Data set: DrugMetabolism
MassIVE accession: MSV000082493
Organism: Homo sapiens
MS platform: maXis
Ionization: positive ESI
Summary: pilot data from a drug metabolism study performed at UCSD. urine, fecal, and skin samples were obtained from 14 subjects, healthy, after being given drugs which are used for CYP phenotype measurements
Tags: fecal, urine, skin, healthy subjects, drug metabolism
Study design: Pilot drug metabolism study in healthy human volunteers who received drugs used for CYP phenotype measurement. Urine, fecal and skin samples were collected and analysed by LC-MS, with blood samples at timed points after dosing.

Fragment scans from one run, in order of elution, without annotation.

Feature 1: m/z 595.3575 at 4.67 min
High, >40%: 595.356
Low, <10%: 89.055 124.075 133.082 155.097 177.110 209.116 221.139 247.208 291.231 584.870 592.351 592.870 593.378

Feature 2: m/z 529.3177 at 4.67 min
High, >40%: 529.317
Low, <10%: 85.096 89.055 121.060 133.082 165.089 177.111 221.136 291.230 518.828 526.305 526.812 526.977 527.326

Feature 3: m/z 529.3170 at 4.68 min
High, >40%: 529.317
Low, <10%: 85.096 89.054 121.061 124.078 133.083 177.110 221.138 243.149 526.307 526.641 526.820 526.982 527.325

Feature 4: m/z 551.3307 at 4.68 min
High, >40%: 551.330
Low, <10%: 89.055 121.061 133.081 155.095 177.108 243.145 247.202 291.231 540.351 548.322 548.844 549.340 549.388

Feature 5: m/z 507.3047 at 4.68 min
High, >40%: 507.304
Low, <10%: 89.054 121.060 133.082 177.111 221.134 243.146 247.201 291.232 339.285 433.746 504.295 504.808 505.312

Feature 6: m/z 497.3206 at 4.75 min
High, >40%: 497.320
Low, <10%: 89.054 133.083 177.109 199.123 327.200 395.228 486.325 486.837 494.317 494.828 495.278 495.318 495.355

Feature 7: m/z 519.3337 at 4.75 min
High, >40%: 517.372 519.334
Low, <10%: 89.055 133.082 184.072 516.323

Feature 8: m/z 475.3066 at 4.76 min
High, >40%: 473.345 475.306
Low, <10%: 89.056 133.080 177.110 472.300

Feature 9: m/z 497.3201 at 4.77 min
High, >40%: 497.319
Low, <10%: 85.096 89.056 113.128 133.083 177.110 221.138 327.206 486.323 494.311 494.814 495.310 495.342 495.389

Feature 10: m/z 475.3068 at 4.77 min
High, >40%: 473.344 475.306
Low, <10%: 89.054 133.083 177.108 472.290 472.799

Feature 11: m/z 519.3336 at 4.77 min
High, >40%: 517.370 519.331
Low, <10%: 89.055 133.081 199.124 221.140 516.322

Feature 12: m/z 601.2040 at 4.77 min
High, >40%: 601.204
Low, <10%: 133.084 177.110 233.076 283.261 341.330 342.314 381.097 382.094 479.168 480.171 541.846 597.396 598.395
